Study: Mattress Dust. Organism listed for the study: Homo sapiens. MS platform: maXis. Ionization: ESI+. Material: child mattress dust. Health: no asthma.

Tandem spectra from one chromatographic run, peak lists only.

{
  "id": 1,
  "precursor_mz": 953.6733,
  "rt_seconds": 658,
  "productMz": [953.674, 950.733, 133.085],
  "int": [999, 21, 16]
}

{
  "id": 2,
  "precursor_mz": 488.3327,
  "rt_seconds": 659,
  "productMz": [488.332, 481.261, 166.090],
  "int": [999, 67, 46]
}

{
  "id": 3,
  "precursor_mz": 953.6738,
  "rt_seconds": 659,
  "productMz": [953.673],
  "int": [999]
}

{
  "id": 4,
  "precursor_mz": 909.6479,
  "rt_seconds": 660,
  "productMz": [909.648, 909.892],
  "int": [999, 16]
}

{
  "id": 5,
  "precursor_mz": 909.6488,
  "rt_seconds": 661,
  "productMz": [909.649],
  "int": [999]
}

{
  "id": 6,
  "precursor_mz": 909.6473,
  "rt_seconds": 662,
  "productMz": [909.648, 133.089],
  "int": [999, 33]
}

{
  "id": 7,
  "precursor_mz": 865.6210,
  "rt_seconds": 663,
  "productMz": [865.622, 864.542, 865.337],
  "int": [999, 12, 11]
}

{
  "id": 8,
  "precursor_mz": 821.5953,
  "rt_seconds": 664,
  "productMz": [821.595, 177.115],
  "int": [999, 8]
}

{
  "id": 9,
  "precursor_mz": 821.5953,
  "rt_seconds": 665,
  "productMz": [821.595, 177.113],
  "int": [999, 10]
}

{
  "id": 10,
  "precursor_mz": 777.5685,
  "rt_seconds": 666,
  "productMz": [777.570, 777.462],
  "int": [999, 8]
}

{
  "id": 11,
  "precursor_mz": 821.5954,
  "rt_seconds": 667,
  "productMz": [821.597, 819.574],
  "int": [999, 29]
}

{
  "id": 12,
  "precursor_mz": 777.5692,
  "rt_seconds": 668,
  "productMz": [777.569, 177.116],
  "int": [999, 7]
}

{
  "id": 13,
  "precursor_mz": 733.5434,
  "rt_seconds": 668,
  "productMz": [733.543, 731.526],
  "int": [999, 12]
}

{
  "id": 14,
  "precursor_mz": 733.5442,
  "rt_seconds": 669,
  "productMz": [733.543, 731.529],
  "int": [999, 5]
}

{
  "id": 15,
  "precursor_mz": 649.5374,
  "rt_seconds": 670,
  "productMz": [649.537, 646.492, 647.496, 573.425],
  "int": [999, 185, 154, 54]
}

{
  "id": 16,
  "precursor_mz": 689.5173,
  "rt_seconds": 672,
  "productMz": [689.517, 687.501],
  "int": [999, 25]
}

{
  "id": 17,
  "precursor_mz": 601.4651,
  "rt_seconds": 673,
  "productMz": [601.465, 295.303],
  "int": [999, 7]
}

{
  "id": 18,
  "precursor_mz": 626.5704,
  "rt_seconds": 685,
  "productMz": [283.264, 269.247, 255.233, 626.569, 321.327, 270.251, 297.279, 284.267, 623.577, 256.236, 309.280, 298.280, 308.293, 322.331],
  "int": [999, 900, 450, 406, 350, 333, 239, 229, 137, 105, 91, 85, 84, 83]
}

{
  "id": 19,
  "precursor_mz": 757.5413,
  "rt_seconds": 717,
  "productMz": [757.543, 227.202, 755.534],
  "int": [999, 61, 40]
}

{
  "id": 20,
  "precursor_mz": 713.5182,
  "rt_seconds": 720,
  "productMz": [713.517, 227.196],
  "int": [999, 24]
}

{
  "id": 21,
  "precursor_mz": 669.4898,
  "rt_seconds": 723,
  "productMz": [669.492, 283.263, 309.280, 666.602, 284.266, 667.612, 310.282, 311.292],
  "int": [999, 312, 280, 136, 131, 98, 77, 69]
}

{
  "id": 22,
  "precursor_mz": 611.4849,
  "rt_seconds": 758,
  "productMz": [611.485, 283.265, 311.296],
  "int": [999, 118, 47]
}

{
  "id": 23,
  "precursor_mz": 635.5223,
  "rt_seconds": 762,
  "productMz": [311.295, 283.264, 635.526, 284.267, 312.298, 633.507],
  "int": [999, 971, 135, 123, 111, 64]
}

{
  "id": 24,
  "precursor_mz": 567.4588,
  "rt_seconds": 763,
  "productMz": [567.459],
  "int": [999]
}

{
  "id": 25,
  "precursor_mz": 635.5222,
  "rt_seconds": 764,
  "productMz": [311.295, 283.264, 635.524, 633.497, 312.296, 284.265],
  "int": [999, 870, 150, 92, 84, 67]
}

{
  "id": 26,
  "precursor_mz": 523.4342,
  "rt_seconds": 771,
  "productMz": [523.433, 270.309],
  "int": [999, 47]
}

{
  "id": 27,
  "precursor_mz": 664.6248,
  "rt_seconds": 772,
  "productMz": [311.296, 309.280, 664.623, 312.297, 310.282, 283.264],
  "int": [999, 942, 389, 251, 243, 77]
}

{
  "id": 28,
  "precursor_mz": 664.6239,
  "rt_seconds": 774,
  "productMz": [311.295, 309.280, 664.625, 310.283, 312.297, 283.266],
  "int": [999, 693, 457, 223, 169, 111]
}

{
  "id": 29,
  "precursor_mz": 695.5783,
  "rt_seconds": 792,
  "productMz": [695.580, 309.280, 311.294, 312.298, 310.282],
  "int": [999, 212, 185, 63, 49]
}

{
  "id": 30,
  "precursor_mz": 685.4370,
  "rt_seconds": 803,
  "productMz": [685.437, 311.299],
  "int": [999, 52]
}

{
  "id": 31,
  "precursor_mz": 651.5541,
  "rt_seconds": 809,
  "productMz": [651.553, 297.280, 311.294, 283.261, 648.521],
  "int": [999, 103, 70, 45, 28]
}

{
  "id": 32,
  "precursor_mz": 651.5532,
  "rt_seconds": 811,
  "productMz": [651.553, 297.281, 311.295, 648.529, 283.268, 649.532],
  "int": [999, 110, 100, 55, 39, 33]
}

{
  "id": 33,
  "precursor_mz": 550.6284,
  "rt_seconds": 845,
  "productMz": [550.628, 298.347],
  "int": [999, 52]
}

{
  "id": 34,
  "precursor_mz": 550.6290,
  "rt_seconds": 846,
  "productMz": [550.628, 298.345],
  "int": [999, 32]
}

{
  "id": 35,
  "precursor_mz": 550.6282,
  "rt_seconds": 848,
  "productMz": [550.628, 298.346, 548.625],
  "int": [999, 46, 34]
}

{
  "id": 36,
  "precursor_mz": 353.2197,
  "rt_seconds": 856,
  "productMz": [230.141, 148.088, 124.087, 231.141, 149.091, 189.114],
  "int": [999, 661, 223, 175, 52, 46]
}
